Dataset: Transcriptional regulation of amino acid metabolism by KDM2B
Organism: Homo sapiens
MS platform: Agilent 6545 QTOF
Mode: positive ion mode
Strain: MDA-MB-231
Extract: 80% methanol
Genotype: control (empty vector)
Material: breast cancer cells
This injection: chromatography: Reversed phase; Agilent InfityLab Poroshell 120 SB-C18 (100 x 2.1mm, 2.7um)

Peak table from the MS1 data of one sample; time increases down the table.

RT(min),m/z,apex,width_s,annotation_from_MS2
13.17,768.5388,4.1e7,4,
13.17,408.2838,8.7e6,5,
13.17,449.3475,7.3e6,6,
13.17,796.5681,5.0e6,5,
13.17,1143.7903,2.3e6,4,
13.18,376.2590,1.7e8,6,
13.18,751.5092,6.5e6,4,
13.18,398.2400,2.9e6,6,
13.18,463.3274,2.4e6,6,
13.18,477.3783,2.0e6,6,
13.20,451.3262,1.8e7,8,
13.28,241.2268,3.2e6,6,
13.45,211.1797,3.0e6,6,C12H23N2O+
13.62,255.2420,1.7e6,10,
13.65,311.1842,1.4e7,5,
13.65,356.2422,3.1e6,5,
13.67,411.2708,2.9e6,4,
13.73,211.1798,4.3e6,7,
13.75,258.2057,1.6e6,4,
13.81,274.2731,1.0e7,5,
13.81,191.1422,2.1e6,4,
13.82,295.1898,4.0e6,4,
13.83,463.2940,2.6e6,4,
13.88,528.6669,2.8e6,4,
13.88,792.4947,1.7e6,4,
13.89,255.2420,2.1e6,5,
13.90,195.1011,1.3e7,5,
13.92,167.0699,2.0e6,5,
13.93,88.0761,5.3e6,28,
13.93,785.4897,1.9e6,5,
13.93,133.0792,1.7e6,8,
13.94,175.0896,2.5e6,34,
13.94,214.2523,1.6e6,4,
13.99,241.2263,3.9e6,5,
14.01,230.2475,3.9e6,4,
14.02,294.2266,2.8e6,5,
14.02,290.2679,2.7e6,5,
14.11,305.2213,3.2e6,5,
14.11,332.1487,2.1e6,4,C18H18O5 [M+NH4]+
14.15,262.2007,2.1e6,4,
14.15,273.2055,1.9e6,4,
14.17,288.2890,2.2e6,4,C17H38NO2+
14.17,172.1690,2.0e6,4,
14.21,230.2476,2.0e7,4,
14.22,258.2062,1.1e7,4,
14.22,303.2635,2.1e6,4,
14.22,407.1122,1.8e6,5,
14.25,432.2379,1.8e7,4,
14.25,460.2685,9.3e6,4,
14.25,415.2108,7.0e6,4,
14.29,269.2582,1.9e6,26,
14.44,293.1738,3.5e6,4,C17H25O4+
14.49,269.2582,1.9e6,6,
14.51,272.2210,2.4e6,4,
14.52,291.1007,2.4e6,5,
14.62,304.2993,7.2e6,4,
14.66,228.1953,1.3e7,5,C13H26NO2+
14.66,242.2110,5.0e6,5,
14.66,319.2948,2.4e6,4,
14.98,343.2946,7.5e6,4,C19H39N2O3+
15.02,327.0774,5.8e6,4,
15.11,296.2217,6.2e7,4,
15.11,107.0493,5.7e6,4,
15.11,324.2520,3.2e6,4,
15.13,332.3299,2.6e6,5,
15.15,242.2834,2.0e6,5,
15.16,235.1688,1.1e7,4,
15.19,427.1167,4.1e7,5,
15.19,298.3459,2.0e6,4,
15.28,279.2060,9.7e7,4,
15.28,219.1737,1.0e7,4,
15.28,324.2635,6.8e6,4,
15.28,557.4060,1.8e6,3,C32H53N4O4+
15.30,277.1794,8.1e6,4,
15.31,249.1843,1.5e7,4,
15.35,258.2789,5.9e7,4,
15.35,332.3299,6.8e6,4,
15.41,271.2258,1.6e6,5,C16H31O3+
15.51,307.2007,1.7e6,3,
15.52,228.1953,5.0e6,22,C13H26NO2+
15.52,425.1369,3.8e6,4,
15.58,332.3298,1.2e7,5,
15.60,279.1583,1.8e7,4,
15.60,324.2158,2.8e6,4,
15.60,163.0384,1.9e6,5,
15.62,181.0491,2.3e6,6,
15.64,313.1426,1.4e7,5,C19H20O4 [M+H]+
15.64,358.2007,2.6e6,4,C21H28NO4+
15.64,91.0544,1.8e6,5,
15.67,310.2002,4.6e7,5,C17H28NO4+
15.67,307.2010,3.3e7,5,
15.67,219.1737,2.3e7,5,
15.67,338.2310,5.8e6,5,C19H32NO4+
15.67,247.1685,4.0e6,3,C16H23O2+
15.67,352.2579,2.7e6,5,
15.68,503.1478,4.1e6,6,
15.73,279.1582,6.9e6,5,
15.74,253.2264,1.8e6,6,
15.77,200.2002,6.6e6,4,C12H26NO+
15.85,291.2058,5.8e7,5,
